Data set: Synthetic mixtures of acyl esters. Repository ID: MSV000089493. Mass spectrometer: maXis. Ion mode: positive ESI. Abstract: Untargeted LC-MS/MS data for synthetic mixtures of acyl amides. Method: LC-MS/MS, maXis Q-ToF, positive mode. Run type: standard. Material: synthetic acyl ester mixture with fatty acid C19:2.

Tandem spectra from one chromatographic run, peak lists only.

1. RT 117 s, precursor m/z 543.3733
LARGE (over 20%) | 411.3255 / 412.3286
SMALL (up to 20%) | 145.0973 / 147.1154 / 157.1212 / 185.1311 / 199.1491 / 201.1614 / 209.1345 / 213.1643 / 227.1438 / 227.1794 / 228.1871 / 241.1947 / 243.1764 / 245.1224 / 245.1550 / 291.2338 / 319.2408 / 320.2498 / 337.2519 / 338.2603 / 355.2656 / 356.2664 / 365.2078 / 413.3358 / 429.3375 / 430.3401

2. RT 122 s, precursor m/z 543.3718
LARGE (over 20%) | 411.3258 / 412.3298
SMALL (up to 20%) | 145.1027 / 147.1144 / 149.0920 / 149.1320 / 159.1178 / 161.1320 / 177.1263 / 199.1464 / 209.1277 / 211.1488 / 213.1626 / 223.1686 / 225.1661 / 227.1400 / 227.1773 / 229.1598 / 241.1582 / 241.1936 / 319.2392 / 337.2515 / 338.2537 / 355.2639 / 413.2598 / 413.3352 / 429.3402 / 430.3432

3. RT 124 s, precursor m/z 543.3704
LARGE (over 20%) | 337.2508 / 411.3248 / 412.3296
SMALL (up to 20%) | 157.0990 / 159.1134 / 171.1155 / 185.1322 / 199.1454 / 209.1260 / 211.1459 / 213.1631 / 225.1532 / 227.1424 / 229.1565 / 245.1266 / 245.1499 / 255.1728 / 295.2455 / 303.2289 / 319.2395 / 320.2461 / 338.2557 / 349.2100 / 355.2606 / 356.2655 / 413.3254 / 429.3357 / 430.3364

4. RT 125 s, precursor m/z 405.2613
LARGE (over 20%) | 327.0767 / 328.0795
SMALL (up to 20%) | 147.1182 / 151.1109 / 152.0616 / 153.0699 / 169.1202 / 193.1595 / 215.0231 / 228.0937 / 229.1017 / 233.0358 / 249.1479 / 251.0465 / 263.1260 / 291.2261 / 308.2574 / 309.1525 / 309.2483 / 327.1530 / 329.0862 / 331.2340 / 405.2618

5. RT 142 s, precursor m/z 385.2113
LARGE (over 20%) | 327.0794 / 349.2357
SMALL (up to 20%) | 147.1160 / 149.1309 / 151.1126 / 152.0627 / 153.0681 / 157.1022 / 163.1527 / 177.1257 / 183.1382 / 195.1353 / 215.0270 / 223.0751 / 223.1300 / 225.0452 / 233.0372 / 251.0469 / 273.2203 / 291.2343 / 307.2361 / 328.0796 / 347.2153 / 350.2417 / 383.2098

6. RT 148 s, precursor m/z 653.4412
LARGE (over 20%) | 327.0787 / 331.2247 / 345.2046 / 347.2181 / 355.1102
SMALL (up to 20%) | 251.1637 / 291.2332 / 307.1890 / 324.2498 / 325.2388 / 328.0853 / 330.2400 / 332.2276 / 335.1675 / 341.0913 / 345.2389 / 346.2076 / 348.2237 / 349.2311 / 351.2153 / 353.1788 / 353.2270 / 355.1943 / 355.2630 / 356.1118 / 356.2690 / 371.1921 / 371.2219

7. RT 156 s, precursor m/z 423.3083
LARGE (over 20%) | 291.2324 / 423.3080
SMALL (up to 20%) | 147.1176 / 149.1308 / 151.1086 / 163.1474 / 165.0942 / 173.1333 / 209.1142 / 269.1358 / 273.2179 / 341.0971 / 342.0964 / 343.1021 / 345.2293 / 347.1852 / 347.2165 / 365.1946 / 421.2439 / 421.2966

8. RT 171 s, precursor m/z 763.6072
LARGE (over 20%) | 411.3260 / 412.3287 / 429.3360
SMALL (up to 20%) | 159.1155 / 209.1139 / 211.1472 / 213.1642 / 227.1433 / 227.1789 / 229.1562 / 291.2289 / 319.2423 / 327.2064 / 331.2235 / 337.2530 / 338.2566 / 345.2037 / 355.2617 / 381.2613 / 391.2451 / 391.2818 / 413.3313 / 419.2774 / 420.2796 / 421.2360 / 421.2888 / 423.2709 / 430.3404

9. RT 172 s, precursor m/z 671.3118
LARGE (over 20%) | 331.2247
SMALL (up to 20%) | 263.2369 / 291.2320 / 332.2282 / 333.2361 / 341.0933 / 345.2415 / 355.2618 / 361.2326 / 363.0750 / 363.2507 / 365.2318 / 367.1994 / 369.1254

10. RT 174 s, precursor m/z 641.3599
LARGE (over 20%) | 331.2244 / 332.2293 / 341.0941
SMALL (up to 20%) | 169.1221 / 187.1317 / 209.1141 / 249.1472 / 265.1773 / 291.2307 / 292.2342 / 333.2351 / 339.2532 / 342.0977 / 345.2416 / 355.2632 / 413.2614 / 639.4230

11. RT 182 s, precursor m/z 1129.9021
LARGE (over 20%) | 359.2944 / 360.2979
SMALL (up to 20%) | 149.1313 / 163.1472 / 169.1216 / 177.1633 / 195.1379 / 209.1533 / 223.1684 / 245.2256 / 249.1839 / 263.1997 / 323.2719 / 341.2837 / 342.2867 / 361.3009

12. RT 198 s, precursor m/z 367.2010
LARGE (over 20%) | 331.2242 / 332.2310
SMALL (up to 20%) | 145.1022 / 149.0969 / 149.1334 / 151.1107 / 153.1295 / 161.1312 / 163.1528 / 165.0693 / 165.1236 / 166.0759 / 177.1277 / 203.1400 / 207.1472 / 221.1560 / 256.1282 / 261.0689 / 275.0912 / 291.2307 / 292.2321 / 307.2361 / 321.2801 / 324.3229 / 333.2351 / 347.1922 / 365.2042 / 367.2024

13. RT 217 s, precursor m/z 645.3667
LARGE (over 20%) | 265.1775 / 331.2252 / 332.2248 / 367.2005
SMALL (up to 20%) | 147.1141 / 169.1192 / 187.1325 / 209.1160 / 235.1350 / 266.1787 / 281.1400 / 291.2353 / 307.2297 / 309.2383 / 337.2522 / 355.2632 / 365.1883 / 367.2480 / 369.1979 / 403.1734 / 405.1775 / 405.3032 / 407.2762 / 571.3700 / 595.4693 / 607.3475 / 643.3075 / 643.4176

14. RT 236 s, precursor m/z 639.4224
LARGE (over 20%) | 249.1464 / 413.2656 / 639.4227
SMALL (up to 20%) | 147.1151 / 149.1328 / 161.1307 / 175.1458 / 209.1161 / 209.1527 / 237.1449 / 245.2260 / 250.1515 / 263.2365 / 275.2024 / 291.2314 / 295.2620 / 309.2786 / 331.2243 / 345.2349 / 355.2618 / 356.2653 / 357.2732 / 379.2462 / 414.2691 / 415.2708 / 431.2753 / 571.3618 / 637.4014

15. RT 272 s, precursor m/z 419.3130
LARGE (over 20%) | 209.1140 / 249.1456 / 250.1484 / 419.3131
SMALL (up to 20%) | 147.1153 / 149.1310 / 151.1113 / 159.1185 / 161.1322 / 163.1467 / 165.1260 / 181.1553 / 201.1199 / 209.1521 / 210.1164 / 223.1277 / 231.1337 / 235.1693 / 247.2431 / 289.2142 / 291.2304 / 305.2168 / 341.0943 / 345.2411 / 346.2400 / 385.3122 / 387.2905 / 417.2622

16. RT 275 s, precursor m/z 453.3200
LARGE (over 20%) | 379.2455 / 380.2494 / 451.3394
SMALL (up to 20%) | 147.1150 / 149.1322 / 153.1269 / 161.1324 / 163.1478 / 167.1441 / 173.1294 / 175.1465 / 193.1579 / 239.1251 / 245.2245 / 249.1487 / 263.2375 / 265.1774 / 266.1834 / 291.2320 / 292.2358 / 381.2505 / 450.3240 / 453.3242

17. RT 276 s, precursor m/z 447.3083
LARGE (over 20%) | 249.1465 / 447.3082
SMALL (up to 20%) | 149.0462 / 149.1332 / 151.1107 / 153.1258 / 161.1311 / 167.0564 / 169.1219 / 175.1485 / 187.1308 / 207.0324 / 223.0625 / 225.0433 / 226.0444 / 227.0401 / 235.1296 / 236.1329 / 237.1110 / 250.1495 / 263.2376 / 286.0072 / 291.2298 / 292.2354 / 347.2193 / 359.0277 / 373.2747 / 445.3309

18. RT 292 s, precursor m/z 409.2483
LARGE (over 20%) | 373.2715 / 374.2764
SMALL (up to 20%) | 147.1139 / 165.1271 / 167.1409 / 210.1859 / 235.1311 / 263.1595 / 289.2168 / 290.2176 / 291.2297 / 331.2238 / 332.2262 / 364.3210 / 371.2532 / 409.2512

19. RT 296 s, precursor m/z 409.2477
LARGE (over 20%) | 373.2718 / 374.2749
SMALL (up to 20%) | 147.1153 / 149.1321 / 151.1102 / 153.1282 / 189.1266 / 289.2162 / 290.2173 / 291.2285 / 331.2229 / 332.2280 / 349.2697 / 392.3912 / 409.2482

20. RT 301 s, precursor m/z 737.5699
LARGE (over 20%) | 387.2868
SMALL (up to 20%) | 291.2321 / 355.2628 / 356.2683 / 357.2762 / 373.2719 / 374.2736 / 377.3024 / 378.3065 / 379.3137 / 385.2695 / 388.2914

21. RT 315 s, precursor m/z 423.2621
LARGE (over 20%) | 387.2866 / 388.2900
SMALL (up to 20%) | 147.1162 / 149.1329 / 151.1105 / 153.1270 / 159.1175 / 161.1286 / 167.1085 / 167.1424 / 173.1302 / 175.1467 / 181.1217 / 181.1575 / 185.1147 / 187.1263 / 191.1449 / 237.1137 / 237.2216 / 249.1439 / 291.2321 / 292.2347 / 327.2071 / 389.3004 / 421.3207 / 423.2616

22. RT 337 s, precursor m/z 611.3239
LARGE (over 20%) | 249.1459 / 291.2316 / 539.3713
SMALL (up to 20%) | 147.1163 / 149.1325 / 161.1331 / 163.1471 / 173.1315 / 203.1289 / 221.1532 / 231.1364 / 250.1492 / 273.2219 / 292.2341 / 313.2141 / 331.2240 / 332.2264 / 387.2879 / 540.3750 / 541.3791 / 573.4141 / 574.4157 / 575.3454 / 575.4307 / 577.3473

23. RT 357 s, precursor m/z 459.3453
LARGE (over 20%) | 459.3452
SMALL (up to 20%) | 147.1173 / 153.1307 / 159.1153 / 161.1347 / 165.0885 / 177.1289 / 177.1646 / 183.0998 / 195.1015 / 207.0330 / 225.0429 / 291.2335 / 299.0598 / 317.2480 / 318.2460 / 457.2861 / 457.3495

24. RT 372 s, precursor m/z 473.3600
LARGE (over 20%) | 181.1335 / 473.3604
SMALL (up to 20%) | 149.1313 / 167.1425 / 179.1072 / 179.1429 / 181.1016 / 182.1383 / 184.1673 / 195.0569 / 281.1299 / 291.2345 / 317.2454 / 318.2465

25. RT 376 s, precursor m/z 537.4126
LARGE (over 20%) | 249.1458 / 265.2517 / 331.2250
SMALL (up to 20%) | 147.1142 / 149.1311 / 151.1118 / 161.1344 / 163.1463 / 193.1586 / 205.1948 / 223.0636 / 223.2036 / 225.0392 / 247.2403 / 250.1485 / 251.1589 / 273.2235 / 291.2316 / 313.2147 / 314.2183 / 332.2281 / 355.0678 / 463.3393 / 487.4517 / 505.4637 / 534.4226 / 535.4351 / 537.4167

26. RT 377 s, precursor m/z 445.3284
LARGE (over 20%) | 225.0411 / 289.2161 / 359.0276 / 366.3727 / 387.2900 / 443.3341
SMALL (up to 20%) | 147.0704 / 147.1174 / 149.0453 / 149.1299 / 151.1130 / 167.0527 / 184.1716 / 191.1060 / 207.0324 / 219.1787 / 247.1660 / 261.1884 / 266.9994 / 277.2537 / 285.0098 / 286.0068 / 290.2181 / 341.0200 / 355.0692 / 359.2980 / 360.0303 / 445.3336

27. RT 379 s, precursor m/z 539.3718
LARGE (over 20%) | 249.1459 / 313.2130 / 331.2244 / 539.3708
SMALL (up to 20%) | 147.1173 / 149.1315 / 151.1111 / 161.1335 / 193.1612 / 223.0642 / 250.1491 / 285.0071 / 291.1927 / 291.2328 / 292.2328 / 299.0612 / 327.0788 / 332.2245 / 355.0734 / 355.2605 / 356.0715 / 397.1555 / 467.2355 / 468.2377 / 503.3724 / 536.4367 / 537.3497 / 537.4156

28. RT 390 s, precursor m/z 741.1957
LARGE (over 20%) | 149.0440 / 167.0545 / 239.0945 / 281.0507 / 299.0612 / 300.0618 / 359.0280 / 415.0366
SMALL (up to 20%) | 147.0648 / 168.0545 / 221.0840 / 225.0427 / 240.0948 / 273.2212 / 282.0511 / 283.0481 / 285.0094 / 291.2311 / 301.0597 / 341.0178 / 344.9762 / 355.0695 / 356.0685 / 360.0282 / 361.0260 / 416.0378 / 417.0349 / 429.0880

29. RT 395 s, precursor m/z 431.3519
LARGE (over 20%) | 155.1055 / 429.3214 / 429.3889
SMALL (up to 20%) | 151.0718 / 156.1093 / 156.1382 / 167.0663 / 218.1519 / 267.0012 / 286.0094 / 299.0588 / 317.2765 / 344.9702 / 345.9748 / 354.3683 / 359.0257 / 428.3921 / 431.3473

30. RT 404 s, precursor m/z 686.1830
LARGE (over 20%) | 223.0630 / 225.0433 / 281.0500 / 285.0094 / 299.0621 / 300.0617 / 355.0694 / 356.0693 / 357.0681
SMALL (up to 20%) | 207.0308 / 224.0634 / 226.0447 / 227.0381 / 266.9971 / 286.0097 / 291.2323 / 297.0816 / 301.0598 / 355.2642 / 359.0280 / 360.0248 / 371.1010 / 372.1021 / 373.0898 / 429.0894 / 430.0908 / 431.0872 / 613.4767

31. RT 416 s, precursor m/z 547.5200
LARGE (over 20%) | 240.2325 / 271.2753 / 348.3265
SMALL (up to 20%) | 241.2349 / 253.2637 / 254.2485 / 255.2498 / 272.2771 / 291.2322 / 334.3089 / 335.3139 / 347.3417 / 349.3316 / 365.3524 / 366.3574 / 547.5178

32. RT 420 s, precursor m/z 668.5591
LARGE (over 20%) | 339.2697 / 356.2952 / 357.2966
SMALL (up to 20%) | 147.1146 / 149.1323 / 159.1164 / 161.1311 / 163.1085 / 163.1478 / 175.1483 / 180.1378 / 189.1623 / 191.1402 / 194.1537 / 201.1634 / 206.1525 / 208.1673 / 215.1789 / 249.1457 / 257.1907 / 274.2189 / 291.2323 / 321.2569 / 322.2581 / 340.2732 / 358.3010 / 390.3458 / 595.4313

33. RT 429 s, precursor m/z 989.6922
LARGE (over 20%) | 989.6883 / 990.1895
SMALL (up to 20%) | 988.6902

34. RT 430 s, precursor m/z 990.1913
LARGE (over 20%) | 990.1908
SMALL (up to 20%) | 505.3434 / 988.6910

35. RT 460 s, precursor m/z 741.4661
LARGE (over 20%) | 495.2667 / 496.2695 / 551.3287 / 552.3296 / 607.3923 / 608.3920 / 663.4511 / 664.4551
SMALL (up to 20%) | 291.2371 / 383.1364 / 439.2024 / 440.2090 / 497.2479 / 553.3575 / 609.3939 / 665.4606

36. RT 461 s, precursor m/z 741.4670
LARGE (over 20%) | 495.2654 / 496.2680 / 551.3322 / 552.3327 / 607.3909 / 608.3968 / 663.4524 / 664.4576
SMALL (up to 20%) | 383.1379 / 439.2054 / 440.2019 / 553.3325 / 609.4020 / 665.4592

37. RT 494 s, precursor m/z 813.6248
LARGE (over 20%) | 813.6214
SMALL (up to 20%) | 291.2322

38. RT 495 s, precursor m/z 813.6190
LARGE (over 20%) | 813.6210

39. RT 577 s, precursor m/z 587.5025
LARGE (over 20%) | 587.5023
SMALL (up to 20%) | 191.0613

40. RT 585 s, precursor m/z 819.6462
LARGE (over 20%) | 249.1463 / 317.2425 / 525.3892 / 593.4890
SMALL (up to 20%) | 250.1429 / 251.1498 / 318.2438 / 526.3925 / 594.4910 / 595.4971 / 819.6433

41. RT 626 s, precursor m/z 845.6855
LARGE (over 20%) | 845.6888

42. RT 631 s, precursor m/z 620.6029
LARGE (over 20%) | 310.3102 / 311.3170
SMALL (up to 20%) | 338.3394 / 540.0140

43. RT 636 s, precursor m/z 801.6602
LARGE (over 20%) | 799.6782 / 801.6602

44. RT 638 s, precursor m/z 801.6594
LARGE (over 20%) | 801.6613
SMALL (up to 20%) | 185.9202 / 799.6789

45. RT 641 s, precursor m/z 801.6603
LARGE (over 20%) | 801.6601
SMALL (up to 20%) | 799.6811

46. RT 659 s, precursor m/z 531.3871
LARGE (over 20%) | 531.3856

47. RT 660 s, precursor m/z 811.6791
LARGE (over 20%) | 811.6813
SMALL (up to 20%) | 347.2974 / 391.3211 / 809.6646 / 809.7051

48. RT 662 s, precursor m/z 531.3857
LARGE (over 20%) | 531.3865
SMALL (up to 20%) | 181.0854 / 197.0735 / 529.3585

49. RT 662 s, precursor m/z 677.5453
LARGE (over 20%) | 339.2270 / 340.2322 / 677.5466
SMALL (up to 20%) | 263.2391 / 297.1335 / 310.3152 / 341.2370 / 383.2926 / 384.2912 / 675.3977 / 675.4660

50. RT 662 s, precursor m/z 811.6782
LARGE (over 20%) | 811.6798
SMALL (up to 20%) | 291.2293 / 313.2206 / 369.1953 / 369.2778 / 387.2873 / 391.3225 / 392.3289 / 435.2027 / 515.4091 / 677.5447 / 678.5469 / 737.6082 / 738.6056 / 773.6036 / 774.5879 / 808.6482 / 809.4535 / 809.5582 / 809.6694

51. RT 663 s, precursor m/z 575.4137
LARGE (over 20%) | 575.4131
SMALL (up to 20%) | 179.0997 / 181.0824 / 197.0798 / 329.1540 / 573.2992 / 573.3438 / 573.3902 / 573.4660

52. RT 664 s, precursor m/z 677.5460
LARGE (over 20%) | 339.2270 / 677.5461
SMALL (up to 20%) | 340.2293 / 341.2395 / 383.2891

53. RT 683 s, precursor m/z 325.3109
LARGE (over 20%) | 168.9170 / 170.9131 / 170.9563 / 171.9042 / 186.9273 / 188.9235
SMALL (up to 20%) | 149.1324 / 152.8926 / 152.9466 / 153.8933 / 155.8906 / 166.9207 / 167.9217 / 168.9908 / 169.9181 / 172.9055 / 173.9014 / 184.9364 / 185.9313 / 186.9971 / 187.9301 / 188.9639 / 189.9084 / 203.9419 / 204.9378 / 226.8929 / 246.9309 / 248.9341

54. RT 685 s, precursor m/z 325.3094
LARGE (over 20%) | 152.9461 / 168.9166 / 186.9266 / 188.9243
SMALL (up to 20%) | 149.1320 / 153.8923 / 155.8871 / 155.9351 / 167.9190 / 168.9937 / 169.9090 / 170.9140 / 170.9572 / 171.9013 / 171.9592 / 173.9025 / 185.9342 / 187.0027 / 187.9304 / 188.9659 / 189.9145 / 190.8847 / 197.8891 / 203.9431 / 204.9394 / 205.9377 / 246.9298
